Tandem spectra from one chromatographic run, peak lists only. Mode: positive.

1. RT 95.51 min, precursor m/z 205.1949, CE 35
ProductMz,Abundance
80.9367,42
95.1055,189
107.0956,62
109.0989,241
121.0644,170
123.1250,97
135.0378,372
149.1785,1000
163.1264,132

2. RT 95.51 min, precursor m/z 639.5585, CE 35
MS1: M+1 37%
ProductMz,Abundance
369.2269,157
371.3193,143
387.2191,233
389.4183,650
406.3792,239
406.9971,617
579.4800,131
611.6710,304
620.6879,387
621.5900,1000

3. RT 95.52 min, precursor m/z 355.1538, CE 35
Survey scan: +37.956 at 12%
ProductMz,Abundance
218.9921,165
267.0118,1000
284.9439,203
287.1680,988
336.2861,203
337.3906,183
339.1298,68

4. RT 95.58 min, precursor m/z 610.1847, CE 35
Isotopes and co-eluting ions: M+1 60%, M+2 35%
ProductMz,Abundance
221.1073,57
267.0312,163
281.0816,99
355.0862,1000
356.1663,297
371.0728,62

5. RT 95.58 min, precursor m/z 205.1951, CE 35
ProductMz,Abundance
80.9925,41
95.0741,177
106.9799,65
109.0365,255
121.0214,168
123.1339,113
135.0277,366
149.0780,1000
163.0853,117

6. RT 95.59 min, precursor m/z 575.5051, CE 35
ProductMz,Abundance
239.0343,361
263.2596,437
319.3254,437
501.5715,562
515.4786,385
517.7094,527
529.4012,776
530.3409,368
556.4590,377
557.4587,1000

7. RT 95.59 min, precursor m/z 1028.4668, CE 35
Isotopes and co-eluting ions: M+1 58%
ProductMz,Abundance
469.2267,111
477.3221,125
603.3360,199
710.8596,129
750.4368,107
880.9502,434
881.5597,1000
898.7808,146
899.5046,280
1010.5918,106

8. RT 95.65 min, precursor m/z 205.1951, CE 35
ProductMz,Abundance
95.0172,183
106.9831,51
109.0051,255
121.0049,146
123.0188,110
135.0467,358
149.0615,1000
163.0588,97

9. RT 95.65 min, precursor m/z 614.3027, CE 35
ProductMz,Abundance
267.1014,169
269.0989,173
355.1624,250
356.0895,439
357.0549,1000
358.1060,572
359.1460,317
550.5439,348
595.4468,464
596.5131,294

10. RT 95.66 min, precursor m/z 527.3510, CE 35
ProductMz,Abundance
369.4012,143
383.3737,146
401.4196,150
467.3765,988
480.4412,157
485.4939,1000
498.6049,344
499.5717,329
508.4633,585
509.5027,883

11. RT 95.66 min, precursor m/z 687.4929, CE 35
ProductMz,Abundance
404.3085,154
430.9849,207
432.3410,189
488.3071,145
505.4025,145
558.3367,190
613.6196,149
627.4403,474
669.2375,1000
670.1907,611

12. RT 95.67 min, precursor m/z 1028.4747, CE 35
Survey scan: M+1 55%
ProductMz,Abundance
405.2355,83
477.4143,68
603.3449,143
639.2924,70
657.2042,74
880.6233,146
881.5682,1000
899.6040,253
953.4218,66
1010.7124,86

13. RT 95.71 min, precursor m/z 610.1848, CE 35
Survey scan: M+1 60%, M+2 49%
ProductMz,Abundance
221.0727,49
266.9871,191
281.0847,98
355.1152,1000
371.1562,43
549.3721,42

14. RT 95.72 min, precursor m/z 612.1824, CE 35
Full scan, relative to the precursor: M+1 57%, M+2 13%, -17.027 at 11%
ProductMz,Abundance
221.1429,89
266.9898,182
268.0187,97
269.1122,62
281.0675,108
282.0920,73
355.1174,872
356.1357,1000
357.1544,525
593.4734,79

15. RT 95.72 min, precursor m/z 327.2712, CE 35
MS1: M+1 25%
ProductMz,Abundance
129.0404,77
155.0581,63
213.1021,85
227.2376,95
249.0874,77
250.2191,69
271.2511,152
291.2782,68
309.2596,990
310.2431,1000

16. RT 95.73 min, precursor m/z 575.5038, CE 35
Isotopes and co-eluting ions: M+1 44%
ProductMz,Abundance
239.0674,388
263.1576,234
407.2803,231
501.3453,256
515.6003,338
517.5340,240
529.3101,966
530.4262,494
556.7828,423
557.5223,1000

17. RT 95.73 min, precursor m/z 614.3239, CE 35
ProductMz,Abundance
267.0775,165
268.1194,152
355.1178,240
356.1742,799
357.1302,1000
358.0908,764
359.3453,294
550.4470,175
595.5540,510
596.5335,314

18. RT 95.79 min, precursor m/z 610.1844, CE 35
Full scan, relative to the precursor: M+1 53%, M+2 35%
ProductMz,Abundance
221.1167,51
267.0286,185
281.1562,86
285.0346,40
355.1117,1000
371.1095,58

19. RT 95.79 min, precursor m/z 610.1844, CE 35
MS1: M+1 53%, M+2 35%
ProductMz,Abundance
221.0480,78
266.9525,228
268.0607,107
269.1596,69
281.0984,107
282.1388,86
355.1152,872
356.0883,1000
357.0837,566
578.1144,73

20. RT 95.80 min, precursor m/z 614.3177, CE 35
ProductMz,Abundance
283.2228,148
355.1749,200
356.1990,520
357.1149,1000
358.1813,561
359.1467,335
550.4025,223
595.4630,543
596.5643,328
597.4716,206

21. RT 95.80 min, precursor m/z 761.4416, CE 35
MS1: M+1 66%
ProductMz,Abundance
409.2979,1000
717.6293,43
742.5936,49
743.5418,178

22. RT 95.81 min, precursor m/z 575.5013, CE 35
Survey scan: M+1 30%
ProductMz,Abundance
263.1801,366
405.3973,184
515.5047,303
517.4738,488
529.2391,477
530.3734,182
539.3635,279
556.5552,182
557.4301,1000
558.5469,243

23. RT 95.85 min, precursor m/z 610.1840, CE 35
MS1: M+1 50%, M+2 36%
ProductMz,Abundance
221.1129,51
267.0332,184
281.1710,101
355.1203,1000
371.0240,45

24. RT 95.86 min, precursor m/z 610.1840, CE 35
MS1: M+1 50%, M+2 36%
ProductMz,Abundance
221.1165,78
267.0225,208
268.0549,105
269.0974,76
281.0977,124
355.0998,900
356.1104,1000
357.1760,544
372.0666,66
593.5110,63

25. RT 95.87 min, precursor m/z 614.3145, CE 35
ProductMz,Abundance
267.0355,210
269.0775,201
355.0165,462
356.1516,701
357.0734,1000
358.0984,720
359.1050,437
550.2877,201
595.4766,429
596.5297,211

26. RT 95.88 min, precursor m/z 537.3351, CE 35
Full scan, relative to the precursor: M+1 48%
ProductMz,Abundance
257.2373,58
267.2574,231
281.3201,769
282.2937,219
297.1913,97
311.2247,1000
391.3204,138
518.5793,107
519.4551,202
520.2687,64

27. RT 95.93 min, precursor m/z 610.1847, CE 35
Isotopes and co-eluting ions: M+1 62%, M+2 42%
ProductMz,Abundance
221.0425,56
267.0225,177
281.0964,105
355.1058,1000
356.1196,265
371.0114,58

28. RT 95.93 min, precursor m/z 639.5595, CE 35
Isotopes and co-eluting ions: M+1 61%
ProductMz,Abundance
369.3702,125
371.3034,159
387.2477,358
389.4366,472
407.0266,546
579.6270,123
603.1170,102
611.6405,196
620.6813,261
621.5499,1000

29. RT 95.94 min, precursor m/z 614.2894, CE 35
ProductMz,Abundance
269.0475,212
355.1368,336
356.1738,558
357.1330,1000
358.0865,852
359.1293,300
567.7024,127
595.5123,522
596.5161,243
597.4208,175

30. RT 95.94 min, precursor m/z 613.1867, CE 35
ProductMz,Abundance
267.0434,129
268.1597,85
269.0143,126
283.1743,66
355.1454,559
356.0978,499
357.0965,1000
358.1910,195
594.6959,97
595.5441,78

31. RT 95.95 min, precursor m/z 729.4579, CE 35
ProductMz,Abundance
581.2864,41
599.4850,1000
600.5329,55
684.6895,50
685.6131,62
711.6115,199
712.6193,147

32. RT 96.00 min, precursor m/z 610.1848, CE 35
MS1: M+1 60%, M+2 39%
ProductMz,Abundance
221.1068,61
267.0453,174
281.1454,119
355.0942,1000
356.1954,263
371.0140,51

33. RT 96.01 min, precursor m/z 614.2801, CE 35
ProductMz,Abundance
269.1190,172
355.2129,366
356.1684,581
357.1015,1000
358.1639,797
359.1617,209
567.5168,116
581.0865,116
595.4526,432
596.4982,289

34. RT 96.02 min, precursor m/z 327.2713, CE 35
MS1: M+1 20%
ProductMz,Abundance
128.9291,76
199.0867,101
213.1316,87
227.1650,105
249.2418,121
271.1972,118
281.2647,67
285.3115,83
309.2554,1000
310.2792,822

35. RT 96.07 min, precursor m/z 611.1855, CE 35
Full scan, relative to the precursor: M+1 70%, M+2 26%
ProductMz,Abundance
221.0642,55
267.0405,155
281.1298,87
355.1210,1000
356.1338,263
370.9776,54

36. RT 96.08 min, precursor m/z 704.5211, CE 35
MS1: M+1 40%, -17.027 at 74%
ProductMz,Abundance
425.2249,197
534.6710,279
536.4044,252
603.6700,202
645.6484,209
658.0623,241
660.5906,342
685.7303,317
686.5453,1000
687.6186,415

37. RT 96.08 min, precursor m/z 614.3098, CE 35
ProductMz,Abundance
269.0901,281
355.1559,321
356.0594,364
357.1528,1000
358.1350,675
359.1104,328
567.5402,117
595.5195,574
596.4979,298
597.4385,119

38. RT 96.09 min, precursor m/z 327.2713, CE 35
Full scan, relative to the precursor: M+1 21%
ProductMz,Abundance
129.0811,59
143.0363,61
199.1826,119
213.0948,75
227.1439,70
249.2345,99
282.2989,57
285.2733,69
309.2802,848
310.2796,1000

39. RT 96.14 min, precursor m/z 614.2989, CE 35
ProductMz,Abundance
267.0514,155
269.0839,245
355.0827,383
356.1063,516
357.1064,1000
358.0740,823
359.2103,323
595.4736,337
596.4186,333
597.4045,141

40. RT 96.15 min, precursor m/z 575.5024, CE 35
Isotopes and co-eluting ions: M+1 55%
ProductMz,Abundance
189.1706,129
239.1074,147
319.3018,353
407.3756,125
501.5118,377
515.3419,260
517.6140,267
529.1301,153
556.7178,469
557.5719,1000

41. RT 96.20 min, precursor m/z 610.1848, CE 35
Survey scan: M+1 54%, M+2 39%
ProductMz,Abundance
221.1205,53
267.1176,198
281.1163,82
355.1100,1000
371.1602,49

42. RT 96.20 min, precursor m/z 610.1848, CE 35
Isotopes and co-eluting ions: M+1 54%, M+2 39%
ProductMz,Abundance
221.0799,65
267.0522,203
268.1107,118
269.0360,74
281.1134,91
282.0887,97
355.1548,1000
356.1330,959
357.1016,517
593.6613,65

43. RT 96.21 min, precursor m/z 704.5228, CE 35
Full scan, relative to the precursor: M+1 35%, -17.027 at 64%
ProductMz,Abundance
227.1904,203
533.6518,260
629.7831,265
644.6924,202
645.6164,272
673.5230,210
675.5976,193
685.7833,489
686.6475,1000
687.4999,197

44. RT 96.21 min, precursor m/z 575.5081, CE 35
ProductMz,Abundance
239.0675,439
245.1888,416
263.2623,820
407.3639,538
445.2806,472
515.5306,518
517.5506,663
529.4442,517
556.9046,653
557.5546,1000

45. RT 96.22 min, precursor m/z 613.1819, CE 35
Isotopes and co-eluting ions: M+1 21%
ProductMz,Abundance
267.1552,148
268.0387,63
269.1333,135
281.1370,83
355.1321,550
356.1920,508
357.1353,1000
358.1482,186
594.4539,82
595.4453,79

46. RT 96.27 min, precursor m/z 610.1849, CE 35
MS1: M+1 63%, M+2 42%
ProductMz,Abundance
221.1566,49
267.0868,162
281.1061,107
355.0750,1000
371.0182,41

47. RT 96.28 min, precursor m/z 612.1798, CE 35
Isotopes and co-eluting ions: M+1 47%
ProductMz,Abundance
221.0822,77
267.0343,213
268.0077,111
269.1128,105
281.1482,119
282.1215,90
355.0898,917
356.1418,1000
357.0737,532
371.9941,68

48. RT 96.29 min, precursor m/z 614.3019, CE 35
ProductMz,Abundance
268.0794,135
268.9530,192
355.1929,217
356.2671,449
357.1007,1000
358.1127,625
359.0925,367
595.4308,361
596.4662,363
597.4914,164

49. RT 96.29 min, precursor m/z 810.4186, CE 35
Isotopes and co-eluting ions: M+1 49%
ProductMz,Abundance
483.4032,225
501.5358,319
558.5064,518
612.5308,675
689.4932,267
717.4911,274
735.4459,387
748.6208,331
791.9813,447
792.6638,1000

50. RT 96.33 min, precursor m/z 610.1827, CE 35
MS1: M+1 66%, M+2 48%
ProductMz,Abundance
221.1515,45
267.0459,197
281.1693,94
355.1440,1000
591.4636,45

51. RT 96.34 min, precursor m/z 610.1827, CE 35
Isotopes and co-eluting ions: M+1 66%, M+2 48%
ProductMz,Abundance
221.1481,72
267.0195,173
268.0444,118
269.0727,81
281.1106,94
282.1787,73
355.1669,893
356.0898,1000
357.1020,479
593.5298,59

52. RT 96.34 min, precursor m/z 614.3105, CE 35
ProductMz,Abundance
269.0992,189
355.1911,219
356.2281,628
357.0836,1000
358.0967,763
359.1550,307
367.2480,126
567.5145,123
595.4365,553
596.4568,212

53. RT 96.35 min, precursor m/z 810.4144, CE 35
ProductMz,Abundance
500.5289,354
501.5602,334
558.5391,386
612.4911,708
689.5815,549
717.5895,543
735.5683,356
748.6668,345
791.9761,626
792.6277,1000

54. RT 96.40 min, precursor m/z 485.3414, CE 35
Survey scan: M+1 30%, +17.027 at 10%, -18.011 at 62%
ProductMz,Abundance
341.2899,204
343.3711,217
357.2972,244
359.1863,603
387.3127,462
429.4947,241
453.3841,228
457.5138,731
466.7331,241
467.4541,1000

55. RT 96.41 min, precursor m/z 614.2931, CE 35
ProductMz,Abundance
267.1523,160
269.0607,225
283.1579,154
355.1675,284
356.1550,507
357.0593,1000
358.1302,776
359.2075,360
595.5362,693
596.4760,286

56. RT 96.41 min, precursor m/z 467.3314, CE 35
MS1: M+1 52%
ProductMz,Abundance
257.1647,248
339.3913,254
355.4146,293
368.2904,300
369.3235,709
383.4669,466
397.4099,273
439.4125,559
448.4892,437
449.4296,1000

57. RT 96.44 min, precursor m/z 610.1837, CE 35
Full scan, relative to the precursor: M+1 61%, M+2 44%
ProductMz,Abundance
221.1536,48
267.0312,148
268.0165,42
281.1139,94
355.1227,1000
356.1988,260
370.9902,42

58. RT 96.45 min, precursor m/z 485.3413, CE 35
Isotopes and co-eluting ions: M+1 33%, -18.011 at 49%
ProductMz,Abundance
275.1405,122
343.3073,197
345.3347,175
357.2994,226
369.3530,160
387.4661,291
439.4189,177
443.4550,165
457.3975,562
467.3588,1000

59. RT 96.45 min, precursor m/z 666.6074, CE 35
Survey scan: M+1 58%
ProductMz,Abundance
259.2693,212
260.2610,119
525.8169,77
594.7263,80
609.5742,76
630.5633,163
634.2487,92
635.5496,75
648.5241,1000
649.4782,172

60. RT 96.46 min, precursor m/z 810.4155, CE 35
ProductMz,Abundance
500.4952,279
501.5960,234
558.6097,510
612.5254,500
630.6155,285
689.5803,202
717.5855,303
735.5231,382
791.8088,288
792.5659,1000

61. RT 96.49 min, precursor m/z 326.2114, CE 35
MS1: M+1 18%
ProductMz,Abundance
182.0667,111
198.1017,1000
226.0743,131
227.0678,165
240.1815,179
266.3170,181
283.2343,468
284.2647,546
298.2870,191
308.2654,602

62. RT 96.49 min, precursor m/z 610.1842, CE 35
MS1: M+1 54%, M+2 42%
ProductMz,Abundance
221.0993,48
267.0457,136
268.0688,45
281.1126,90
355.1381,1000
356.1182,272
371.0148,54

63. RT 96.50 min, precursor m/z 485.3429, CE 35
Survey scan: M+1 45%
ProductMz,Abundance
343.2357,190
358.7522,193
359.3932,186
387.4221,297
401.4099,142
429.4224,222
439.4648,154
453.3332,169
457.4375,555
467.4619,1000

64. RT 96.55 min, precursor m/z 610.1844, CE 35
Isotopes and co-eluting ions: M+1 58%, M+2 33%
ProductMz,Abundance
221.0834,65
267.0159,148
281.0895,81
355.1238,1000
356.1703,270
370.9923,45

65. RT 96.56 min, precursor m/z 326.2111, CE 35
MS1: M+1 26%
ProductMz,Abundance
198.0826,1000
226.1187,219
227.1310,212
240.1769,194
266.2314,219
268.2399,141
283.2328,517
284.2776,628
298.2690,205
308.2768,616

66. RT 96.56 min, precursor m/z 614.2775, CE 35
ProductMz,Abundance
266.9652,202
268.9826,219
355.0799,300
356.1952,867
357.1201,1000
358.0741,970
359.2668,278
595.5018,303
596.5562,245
597.4894,141

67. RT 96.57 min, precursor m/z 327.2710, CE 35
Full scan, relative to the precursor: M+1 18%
ProductMz,Abundance
129.0253,103
155.0382,80
199.1189,101
213.1868,89
227.1357,81
228.1813,71
249.1238,126
250.2506,66
309.2650,986
310.2693,1000

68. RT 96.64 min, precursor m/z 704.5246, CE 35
ProductMz,Abundance
353.2836,131
587.3500,113
615.7961,172
618.1042,100
630.5818,110
645.7255,113
658.7690,100
685.8363,318
686.6344,1000
687.6854,271

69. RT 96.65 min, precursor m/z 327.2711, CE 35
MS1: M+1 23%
ProductMz,Abundance
128.9465,92
142.8643,100
199.0596,74
213.1216,105
227.1758,72
249.1955,107
281.2062,67
286.2806,99
309.2782,1000
310.2614,966

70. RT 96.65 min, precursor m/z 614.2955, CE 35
ProductMz,Abundance
268.0963,147
269.1094,142
355.2322,276
356.1843,730
357.1068,1000
358.0686,729
359.0725,347
415.2321,146
595.4948,426
596.5226,208

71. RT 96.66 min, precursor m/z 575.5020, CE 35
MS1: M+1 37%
ProductMz,Abundance
245.3109,300
263.2546,475
319.3614,475
501.4692,330
515.3952,245
529.5200,542
543.1961,193
556.6611,335
557.5610,1000
558.4370,255

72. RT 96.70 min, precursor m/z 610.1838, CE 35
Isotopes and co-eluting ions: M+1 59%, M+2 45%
ProductMz,Abundance
221.1456,49
267.0630,169
281.1386,82
355.1112,1000
371.0179,49

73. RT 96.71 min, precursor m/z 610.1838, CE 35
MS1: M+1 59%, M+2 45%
ProductMz,Abundance
221.1317,69
267.0661,197
268.0684,128
269.1197,84
281.0787,108
282.0718,74
355.1725,1000
356.0888,968
357.0992,565
372.0096,55

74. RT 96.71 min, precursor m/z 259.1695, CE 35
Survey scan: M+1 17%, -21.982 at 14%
ProductMz,Abundance
107.0238,1000
121.0410,205
133.0641,205
146.9803,623
153.1072,354
161.1199,457
174.0532,977
175.0907,214
189.1349,200
203.1092,219

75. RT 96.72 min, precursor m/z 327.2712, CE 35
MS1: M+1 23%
ProductMz,Abundance
128.9790,98
143.0364,68
199.2046,55
212.9987,80
227.0580,79
249.1867,98
268.2217,61
286.3002,87
309.2455,1000
310.3029,757

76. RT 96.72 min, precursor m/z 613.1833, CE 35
ProductMz,Abundance
267.0840,118
268.1111,82
269.1282,134
281.1443,66
283.2096,87
355.1133,574
356.2020,515
357.1176,1000
358.1988,207
594.6187,63

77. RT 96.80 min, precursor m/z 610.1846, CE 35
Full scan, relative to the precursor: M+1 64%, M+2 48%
ProductMz,Abundance
221.0758,54
266.9955,171
281.1678,97
355.0674,1000
371.0230,44

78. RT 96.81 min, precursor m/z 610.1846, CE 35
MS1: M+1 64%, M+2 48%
ProductMz,Abundance
221.0438,80
267.0523,204
268.0480,130
269.0423,64
281.1362,97
282.0815,89
355.0799,885
356.1193,1000
357.1209,492
593.5032,53

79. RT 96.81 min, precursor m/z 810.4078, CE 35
ProductMz,Abundance
500.4673,252
558.5168,405
612.5252,487
630.4996,240
689.4443,344
717.5785,234
735.4807,355
748.5806,251
774.6224,180
792.6415,1000

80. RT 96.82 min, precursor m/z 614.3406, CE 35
ProductMz,Abundance
269.0822,148
355.0555,246
356.1597,486
357.0736,1000
358.1474,630
359.2149,386
415.2912,177
595.5853,284
596.5468,149
597.4590,180

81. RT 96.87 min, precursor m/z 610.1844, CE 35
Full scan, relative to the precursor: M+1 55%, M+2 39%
ProductMz,Abundance
221.1662,57
267.0466,214
281.1744,100
355.1131,1000
370.9631,44

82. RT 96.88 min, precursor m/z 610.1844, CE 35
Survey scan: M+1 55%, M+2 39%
ProductMz,Abundance
221.0275,78
267.0393,203
268.0459,136
269.0839,77
281.1274,104
282.1180,79
355.1573,940
356.1481,1000
357.1667,571
372.0802,58

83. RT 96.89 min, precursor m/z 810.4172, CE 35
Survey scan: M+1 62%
ProductMz,Abundance
500.4771,331
558.6902,555
612.5176,662
630.5730,277
689.6839,392
717.5461,443
735.6134,345
748.7073,340
791.9334,619
792.6006,1000

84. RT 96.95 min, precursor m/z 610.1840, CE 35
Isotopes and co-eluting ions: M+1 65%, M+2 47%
ProductMz,Abundance
221.1312,54
267.0233,149
268.0753,41
281.1261,89
355.1255,1000
356.2228,249

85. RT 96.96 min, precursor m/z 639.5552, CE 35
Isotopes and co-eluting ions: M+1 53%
ProductMz,Abundance
369.2983,145
387.3403,349
389.3666,1000
407.1744,564
579.2362,182
593.6994,92
603.5891,119
611.5333,109
620.5660,249
621.4996,924

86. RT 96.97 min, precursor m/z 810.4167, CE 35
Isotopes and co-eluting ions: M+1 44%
ProductMz,Abundance
500.4540,357
558.4680,673
612.4396,647
630.5099,308
689.5294,476
717.5010,283
735.5731,314
748.5546,288
791.8969,422
792.6406,1000

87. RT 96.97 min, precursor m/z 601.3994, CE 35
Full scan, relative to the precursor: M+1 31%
ProductMz,Abundance
343.3471,44
415.2426,133
483.3665,113
548.5165,68
565.5773,56
566.5692,58
582.9365,116
583.5414,1000

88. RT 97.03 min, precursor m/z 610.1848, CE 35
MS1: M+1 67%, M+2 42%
ProductMz,Abundance
221.1411,58
267.0115,157
268.0682,40
281.1128,101
355.1295,1000
356.2134,253
371.0418,52

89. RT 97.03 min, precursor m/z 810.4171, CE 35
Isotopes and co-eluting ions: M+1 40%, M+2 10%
ProductMz,Abundance
500.5138,374
501.5092,206
558.4374,677
612.5964,467
689.4749,391
717.6661,377
735.6442,262
748.6104,292
791.7860,304
792.5839,1000

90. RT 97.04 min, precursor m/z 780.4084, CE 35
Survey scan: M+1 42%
ProductMz,Abundance
348.2797,102
362.2776,234
372.4048,90
390.3526,326
408.3874,150
516.4773,89
628.5439,103
705.6234,117
761.6412,248
762.5795,1000

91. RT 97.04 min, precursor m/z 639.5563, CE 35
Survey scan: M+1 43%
ProductMz,Abundance
205.1200,132
371.2419,204
387.2645,512
389.2888,1000
406.1072,107
406.9958,695
579.4842,136
611.7203,136
620.6638,387
621.5809,835

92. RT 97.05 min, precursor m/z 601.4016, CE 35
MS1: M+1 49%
ProductMz,Abundance
415.2786,109
483.4182,81
548.4086,74
565.6689,48
566.5928,53
583.4777,1000

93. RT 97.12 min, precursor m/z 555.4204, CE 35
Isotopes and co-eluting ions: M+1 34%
ProductMz,Abundance
363.2623,1000
365.3883,287
403.4261,196
405.4024,269
415.3500,215
429.3500,188
443.4827,169
457.4863,327
499.5776,180
537.5039,221

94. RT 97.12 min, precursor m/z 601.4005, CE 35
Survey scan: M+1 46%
ProductMz,Abundance
415.3065,101
483.3868,99
548.5192,100
565.5893,56
566.5063,60
583.4868,1000

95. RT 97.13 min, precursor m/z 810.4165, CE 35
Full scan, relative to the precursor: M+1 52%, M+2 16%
ProductMz,Abundance
500.5468,343
501.4972,257
558.4829,563
612.4838,432
630.4576,242
689.5447,345
717.4739,344
735.5307,260
792.5475,1000
793.5357,479

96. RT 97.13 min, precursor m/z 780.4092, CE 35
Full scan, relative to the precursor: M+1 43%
ProductMz,Abundance
348.4175,170
362.2808,161
390.2534,361
408.2518,125
459.3521,144
610.2675,170
705.5390,196
744.7007,144
761.4224,329
762.6274,1000

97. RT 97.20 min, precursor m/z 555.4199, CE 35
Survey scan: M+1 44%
ProductMz,Abundance
363.2809,1000
365.4529,339
403.4535,166
405.4565,258
415.3694,191
417.4396,211
429.4683,197
443.3929,201
457.4808,286
513.5453,170

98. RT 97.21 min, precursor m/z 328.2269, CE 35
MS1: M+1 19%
ProductMz,Abundance
268.2817,407
270.1892,111
284.2260,52
286.2932,1000
309.2187,136
310.2509,219

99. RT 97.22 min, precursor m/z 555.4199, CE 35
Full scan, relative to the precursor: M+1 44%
ProductMz,Abundance
363.3080,1000
364.3450,393
365.4055,398
371.2855,215
403.4321,251
405.3806,196
415.2831,204
417.4349,228
457.4669,332
471.5262,185

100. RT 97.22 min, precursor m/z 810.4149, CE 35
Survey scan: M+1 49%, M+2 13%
ProductMz,Abundance
500.5148,297
501.4814,292
558.4924,534
612.5775,409
630.5443,255
689.5419,311
717.4877,330
735.4862,323
792.5572,1000
793.5496,544

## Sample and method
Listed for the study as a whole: Petroselinum crispum, blank sample
Instrument: LTQ-FT (Thermo Fisher Scientific)
Sample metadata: cultivar: Paramount; tissue: root; treatment: cultivation shelf grown, 34S labeled; organism: Petroselinum crispum
Study: LC-MS analysis of parsley
